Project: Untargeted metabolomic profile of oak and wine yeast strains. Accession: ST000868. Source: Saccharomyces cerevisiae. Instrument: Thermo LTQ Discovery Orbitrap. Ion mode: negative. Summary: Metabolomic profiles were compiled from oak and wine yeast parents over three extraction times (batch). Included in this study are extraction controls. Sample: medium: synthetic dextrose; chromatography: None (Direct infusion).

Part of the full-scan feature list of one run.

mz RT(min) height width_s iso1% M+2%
163.973 0.05 6.1e4 9 - -
163.998 0.05 7.8e4 4 - -
163.953 0.06 9.5e4 2 - -
163.911 0.06 5.0e4 4 - -
655.585 0.07 2.0e5 3 - -
72.853 0.07 3.6e4 3 - -
163.976 0.08 6.3e4 5 - -
81.650 0.08 2.9e4 4 - -
96.960 0.09 4.7e6 1 - -
656.172 0.09 4.7e5 2 - -
338.988 0.09 5.5e4 2 - -
164.056 0.10 7.3e4 4 - -
196.372 0.10 2.6e4 3 - -
96.960 0.10 9.6e6 2 - -
655.806 0.10 3.5e5 5 - -
655.767 0.10 1.8e5 4 - -
314.864 0.10 9.5e4 4 - -
72.932 0.11 7.2e4 5 - -
164.083 0.11 6.7e4 5 - -
225.062 0.11 5.1e4 3 - -
656.363 0.12 3.7e5 3 - -
656.055 0.12 2.3e5 4 191 -
164.112 0.12 7.5e4 3 - -
164.101 0.12 6.3e4 10 - -
339.200 0.12 3.0e4 5 - -
96.960 0.13 1.0e7 2 - -
656.565 0.13 3.2e5 2 - -
164.146 0.13 7.4e4 3 - -
164.137 0.13 5.8e4 3 - -
72.954 0.13 4.0e4 3 - -
79.958 0.14 1.2e6 7 - -
98.956 0.14 5.5e5 8 - -
216.909 0.14 4.0e5 9 - -
330.851 0.14 3.0e5 6 - -
656.297 0.14 2.8e5 4 127 -
311.168 0.14 1.4e5 8 - -
164.045 0.14 1.1e5 4 - -
655.835 0.14 9.6e4 4 - -
271.228 0.14 7.4e4 6 - -
81.953 0.14 5.8e4 6 - -
147.066 0.14 5.3e4 7 - -
314.877 0.14 4.8e4 3 - -
256.236 0.14 4.5e4 3 - -
332.847 0.14 4.0e4 4 - -
292.895 0.14 4.0e4 4 - -
195.927 0.14 3.7e4 6 - -
196.932 0.14 3.7e4 6 - -
656.154 0.14 4.1e5 4 89 -
655.899 0.14 1.2e5 4 - -
234.878 0.14 1.2e5 8 - -
466.774 0.14 8.4e4 7 - -
97.960 0.14 7.3e4 8 - -
164.063 0.14 6.8e4 4 - -
785.671 0.14 5.3e4 5 - -
326.608 0.15 2.2e5 7 - -
164.132 0.15 6.9e4 2 - -
72.948 0.15 5.2e4 3 - -
195.624 0.15 5.0e4 3 - -
130.088 0.15 4.7e4 4 - -
265.148 0.15 4.4e4 9 - -
171.139 0.15 3.7e4 5 - -
656.436 0.16 4.7e5 3 - -
352.833 0.16 1.2e5 7 - -
164.109 0.16 1.1e5 3 - -
325.184 0.16 9.8e4 9 - -
164.071 0.16 7.2e4 3 - -
96.960 0.17 1.1e7 5 - -
232.883 0.17 2.2e6 8 - -
194.928 0.17 2.2e6 7 - -
89.025 0.17 4.8e5 13 - -
368.807 0.17 4.5e5 8 - -
227.202 0.17 3.2e5 7 18 -
71.014 0.17 2.5e5 15 - -
196.923 0.17 2.1e5 6 - -
281.248 0.17 1.5e5 8 - -
326.617 0.17 1.3e5 4 - -
504.729 0.17 1.2e5 6 - -
370.804 0.17 1.0e5 6 - -
102.056 0.17 1.0e5 8 - -
253.217 0.17 9.6e4 8 - -
98.965 0.17 9.3e4 7 - -
234.883 0.17 8.5e4 9 - -
87.009 0.17 6.7e4 11 - -
91.040 0.17 5.1e4 7 - -
297.153 0.17 5.0e4 7 - -
72.956 0.17 5.0e4 8 - -
488.755 0.17 4.9e4 6 - -
72.942 0.17 4.5e4 5 - -
218.905 0.17 4.1e4 2 - -
656.000 0.18 5.3e5 4 - -
163.985 0.18 8.2e4 3 - -
72.884 0.18 7.4e4 4 - -
280.985 0.18 3.6e4 10 - -
199.171 0.18 3.5e4 3 - -
163.945 0.18 2.3e4 3 - -
164.048 0.18 1.1e5 3 - -
72.907 0.18 9.5e4 2 - -
72.954 0.18 3.2e4 4 - -
164.128 0.19 7.6e4 3 - -
254.958 0.19 7.2e4 6 - -
114.028 0.19 3.0e4 4 - -
194.937 0.20 5.4e5 5 - -
656.318 0.20 3.5e5 5 - -
450.902 0.20 2.0e5 6 - -
655.567 0.20 9.4e4 6 - -
164.085 0.20 8.3e4 9 - -
164.124 0.20 8.3e4 4 - -
259.022 0.20 5.9e4 7 - -
233.883 0.20 4.1e4 6 - -
72.951 0.20 3.6e4 5 - -
656.524 0.21 5.1e5 2 - -
656.345 0.21 3.5e5 8 - -
656.386 0.21 3.2e5 5 - -
232.893 0.21 3.2e5 7 - -
656.639 0.21 2.8e5 2 - -
314.979 0.21 1.7e5 8 - -
656.699 0.21 1.3e5 2 - -
85.030 0.21 1.1e5 15 - -
131.083 0.21 9.4e4 15 - -
164.138 0.21 9.3e4 6 - -
656.883 0.21 8.6e4 9 - -
72.949 0.21 8.2e4 3 - -
164.117 0.21 7.8e4 4 - -
72.935 0.21 6.2e4 17 - -
406.763 0.21 6.0e4 6 - -
656.945 0.21 5.6e4 4 - -
215.033 0.21 5.5e4 8 - -
216.919 0.21 4.8e4 6 - -
131.035 0.21 4.8e4 14 - -
272.056 0.21 4.4e4 4 - -
485.927 0.21 4.3e4 3 - -
452.899 0.21 4.1e4 3 - -
130.088 0.21 3.9e4 8 - -
404.043 0.21 3.3e4 5 - -
277.023 0.22 5.6e5 5 - -
101.025 0.22 5.1e5 14 - -
277.033 0.22 3.7e5 6 - -
656.407 0.22 2.5e5 5 - -
495.042 0.22 1.6e5 10 - -
270.839 0.22 1.5e5 6 - -
174.089 0.22 9.2e4 10 - -
164.097 0.22 9.1e4 12 - -
95.014 0.22 8.7e4 11 - -
164.105 0.22 8.4e4 6 - -
164.088 0.22 8.1e4 8 - -
72.902 0.22 6.4e4 6 - -
319.925 0.22 5.2e4 5 - -
488.858 0.22 4.3e4 3 - -
281.969 0.22 3.8e4 5 - -
299.259 0.22 3.0e4 10 - -
72.959 0.22 2.6e4 5 - -
96.970 0.22 5.0e5 10 - -
113.025 0.22 4.1e5 20 - -
146.046 0.22 3.7e5 9 - -
145.062 0.22 2.7e5 13 - -
161.046 0.22 2.1e5 15 - -
59.014 0.22 1.9e5 13 - -
119.035 0.22 1.8e5 13 - -
224.948 0.22 8.7e4 9 - -
306.076 0.22 8.3e4 7 - -
164.031 0.22 7.7e4 7 - -
180.922 0.22 7.3e4 9 - -
325.125 0.22 7.2e4 6 - -
655.529 0.22 6.8e4 3 - -
195.630 0.22 6.8e4 11 - -
206.937 0.22 6.7e4 9 - -
132.030 0.22 6.4e4 6 - -
184.002 0.22 4.4e4 9 - -
352.935 0.22 4.1e4 6 - -
72.866 0.22 3.5e4 3 - -
179.056 0.23 5.8e5 12 - -
359.119 0.23 2.2e5 8 - -
326.586 0.23 1.6e5 7 - -
326.576 0.23 1.3e5 3 - -
164.078 0.23 1.3e5 3 - -
78.959 0.23 1.1e5 14 - -
168.991 0.23 6.8e4 7 - -
232.902 0.23 5.5e4 10 - -
270.849 0.23 4.7e4 5 - -
217.012 0.23 4.0e4 6 - -
293.180 0.23 3.8e4 6 - -
116.072 0.23 3.5e4 4 - -
254.865 0.23 3.3e4 3 - -
338.989 0.23 3.1e4 9 - -
128.036 0.24 2.0e5 21 - -
134.916 0.24 1.1e5 10 - -
164.056 0.24 9.7e4 17 - -
72.912 0.24 8.5e4 8 - -
326.560 0.24 7.9e4 4 - -
354.152 0.24 2.9e4 2 - -
655.911 0.25 2.7e5 4 - -
655.783 0.25 2.0e5 4 - -
326.594 0.25 1.9e5 5 - -
655.713 0.25 1.4e5 4 - -
164.023 0.25 1.3e5 6 - -
655.606 0.25 9.0e4 4 - -
398.941 0.25 9.0e4 7 - -
163.936 0.25 3.1e4 3 - -
412.957 0.25 3.1e4 5 - -
656.114 0.26 4.3e5 8 - -
656.017 0.26 4.2e5 5 - -
655.987 0.26 3.3e5 5 - -
143.035 0.26 1.2e5 14 - -
164.019 0.26 8.8e4 7 - -
72.882 0.26 5.8e4 3 - -
72.875 0.26 3.7e4 9 - -
72.849 0.26 2.9e4 6 - -
316.854 0.26 2.7e4 4 - -
656.198 0.26 4.0e5 5 - -
164.076 0.26 9.3e4 13 - -
72.887 0.26 5.0e4 5 - -
655.757 0.27 3.5e5 3 - -
655.872 0.27 2.6e5 2 - -
164.002 0.27 6.9e4 5 - -
194.947 0.27 6.1e4 11 - -
163.950 0.27 6.1e4 5 - -
655.502 0.27 4.0e4 2 - -
314.988 0.27 3.7e4 5 - -
225.062 0.28 9.4e4 7 - -
218.877 0.28 8.6e4 7 - -
72.939 0.28 6.6e4 12 - -
656.710 0.28 6.0e4 4 - -
156.991 0.28 4.9e4 10 - -
656.288 0.29 3.5e5 4 - -
656.220 0.29 3.4e5 3 - -
367.105 0.29 2.4e5 9 18 -
656.910 0.29 8.6e4 2 - -
180.931 0.29 8.0e4 9 - -
164.082 0.29 7.3e4 5 - -
366.109 0.29 6.7e4 9 - -
72.928 0.29 6.3e4 15 - -
656.513 0.30 2.8e5 2 - -
656.481 0.30 1.9e5 3 - -
656.737 0.30 1.2e5 3 - -
142.975 0.30 1.0e5 9 - -
72.942 0.30 8.3e4 3 - -
72.954 0.30 7.7e4 2 - -
164.132 0.30 7.6e4 3 - -
164.144 0.30 7.4e4 4 - -
656.860 0.30 6.8e4 3 - -
164.160 0.30 4.2e4 4 - -
302.838 0.30 3.5e4 6 - -
195.626 0.30 2.7e4 3 - -
656.409 0.30 2.6e5 9 - -
128.960 0.30 9.8e4 12 - -
143.012 0.30 7.9e4 5 - -
157.064 0.30 5.8e4 12 - -
198.905 0.30 5.1e4 7 - -
154.975 0.30 5.1e4 9 - -
218.887 0.30 4.2e4 5 - -
307.084 0.30 3.9e4 7 - -
116.960 0.30 3.3e4 3 - -
72.899 0.31 8.1e4 12 - -
656.377 0.32 3.8e5 2 - -
656.542 0.32 2.2e5 7 - -
164.092 0.32 1.1e5 3 - -
164.103 0.32 1.0e5 5 - -
164.089 0.32 8.5e4 3 - -
158.970 0.32 4.9e4 5 - -
115.017 0.32 4.5e4 11 - -
164.049 0.32 4.4e4 3 - -
182.911 0.32 4.0e4 5 - -
656.238 0.33 5.2e5 2 - -
656.300 0.33 3.8e5 10 - -
656.180 0.33 2.6e5 6 - -
164.066 0.33 1.3e5 2 - -
159.007 0.33 6.3e4 7 - -
656.578 0.34 1.5e5 4 - -
164.051 0.34 1.1e5 9 - -
164.073 0.34 8.8e4 6 - -
326.563 0.34 8.7e4 4 - -
72.923 0.34 7.2e4 8 - -
655.941 0.34 3.7e5 2 - -
72.857 0.34 3.7e4 4 - -
655.903 0.35 2.7e5 2 - -
655.795 0.35 1.2e5 5 - -
655.685 0.35 4.4e4 3 - -
656.338 0.36 3.7e5 3 - -
656.431 0.36 2.4e5 3 - -
655.832 0.36 1.9e5 5 - -
164.011 0.36 7.2e4 13 - -
164.128 0.36 5.2e4 6 - -
195.640 0.36 4.0e4 3 - -
326.580 0.37 2.1e5 4 - -
163.982 0.37 1.1e5 3 - -
72.881 0.37 6.1e4 3 - -
655.869 0.38 2.9e5 3 - -
655.749 0.38 2.8e5 4 - -
655.707 0.38 1.7e5 2 - -
236.861 0.38 1.6e5 9 - -
655.567 0.38 1.5e5 3 - -
72.874 0.38 6.9e4 5 - -
163.974 0.38 6.5e4 8 - -
72.880 0.38 5.9e4 2 - -
72.864 0.38 4.1e4 11 - -
656.270 0.39 2.7e5 5 - -
655.983 0.39 2.6e5 4 - -
72.914 0.39 7.6e4 5 - -
656.224 0.39 3.6e5 4 - -
656.156 0.39 3.0e5 5 - -
326.598 0.39 1.8e5 3 - -
164.043 0.39 1.1e5 6 - -
72.921 0.39 5.9e4 3 - -
164.088 0.39 5.1e4 2 - -
116.960 0.39 2.7e4 5 - -
164.106 0.40 9.8e4 3 - -
72.943 0.40 4.3e4 10 - -
72.953 0.40 3.9e4 5 - -
164.006 0.41 7.3e4 17 - -
195.635 0.41 6.1e4 3 - -
284.267 0.41 5.2e4 30 - -
656.697 0.42 7.6e4 6 - -
655.774 0.43 3.2e5 3 - -
655.678 0.43 1.7e5 6 - -
655.729 0.43 1.6e5 4 - -
163.949 0.43 8.2e4 6 - -
72.888 0.43 6.8e4 7 - -
173.104 0.43 6.3e4 15 - -
220.887 0.43 5.8e4 10 - -
72.868 0.43 4.3e4 8 - -
308.198 0.43 3.7e4 4 - -
656.031 0.43 4.3e5 4 - -
326.572 0.44 2.1e5 4 - -
164.000 0.44 9.5e4 6 - -
195.628 0.44 4.0e4 9 - -
419.503 0.44 3.2e4 6 - -
81.643 0.44 3.0e4 3 - -
656.470 0.45 4.1e5 4 - -
164.124 0.45 7.8e4 5 - -
164.137 0.45 6.8e4 7 - -
72.933 0.45 6.7e4 4 - -
164.047 0.46 1.1e5 8 - -
72.900 0.46 6.9e4 20 - -
72.894 0.46 6.0e4 15 - -
326.587 0.47 1.9e5 11 - -
163.966 0.47 9.3e4 5 - -
72.873 0.47 4.5e4 15 - -
72.859 0.47 2.9e4 4 - -
655.942 0.47 4.3e5 9 - -
655.999 0.47 3.8e5 3 - -
163.956 0.47 7.8e4 6 - -
195.634 0.47 6.4e4 15 - -
163.970 0.47 6.1e4 10 - -
337.205 0.47 5.3e4 6 - -
72.878 0.47 5.1e4 15 - -
163.939 0.47 4.5e4 3 - -
656.233 0.48 3.4e5 5 - -
164.038 0.48 1.1e5 6 - -
656.487 0.48 9.1e4 6 - -
656.366 0.50 4.0e5 4 - -
656.412 0.50 3.1e5 2 - -
164.097 0.50 9.1e4 10 - -
72.917 0.50 6.5e4 8 - -
656.296 0.51 4.2e5 4 - -
72.944 0.51 4.7e4 3 - -
655.694 0.51 2.2e5 7 - -
655.578 0.51 1.4e5 4 108 -
656.659 0.51 1.3e5 2 - -
656.724 0.51 5.3e4 3 - -
72.852 0.51 3.1e4 4 - -
656.055 0.53 4.1e5 5 - -
655.639 0.53 1.1e5 2 - -
164.024 0.53 8.9e4 9 - -
163.945 0.53 7.2e4 15 - -
163.961 0.53 6.6e4 7 - -
72.870 0.53 6.1e4 3 - -
72.884 0.53 5.9e4 8 - -
72.866 0.53 4.5e4 2 - -
72.864 0.53 4.2e4 5 - -
72.860 0.53 3.8e4 9 - -
655.985 0.54 3.1e5 4 - -
655.802 0.54 2.8e5 3 - -
655.893 0.54 2.5e5 4 112 -
163.994 0.54 9.0e4 9 - -
72.887 0.54 5.9e4 10 - -
656.104 0.55 3.0e5 4 - -
655.880 0.55 2.0e5 4 - -
164.006 0.55 9.6e4 7 - -
163.986 0.55 8.1e4 18 - -
164.049 0.55 7.6e4 4 - -
72.914 0.55 6.8e4 13 - -
656.329 0.56 2.5e5 4 - -
326.609 0.56 2.0e5 3 - -
655.559 0.56 5.0e4 8 - -
679.531 0.56 4.9e4 6 - -
656.528 0.57 2.6e5 4 - -
699.635 0.57 4.5e4 3 - -
656.542 0.58 2.5e5 2 - -
326.590 0.58 2.2e5 5 - -
164.073 0.58 1.1e5 4 - -
164.061 0.58 9.5e4 5 - -
164.129 0.58 8.4e4 10 - -
72.947 0.58 6.0e4 3 - -
485.857 0.58 4.4e4 3 - -
657.032 0.58 2.5e4 3 - -
164.016 0.59 9.8e4 8 - -
656.740 0.59 7.6e4 5 - -
656.269 0.59 4.6e5 2 - -
164.066 0.59 1.3e5 4 - -
72.918 0.59 8.5e4 6 - -
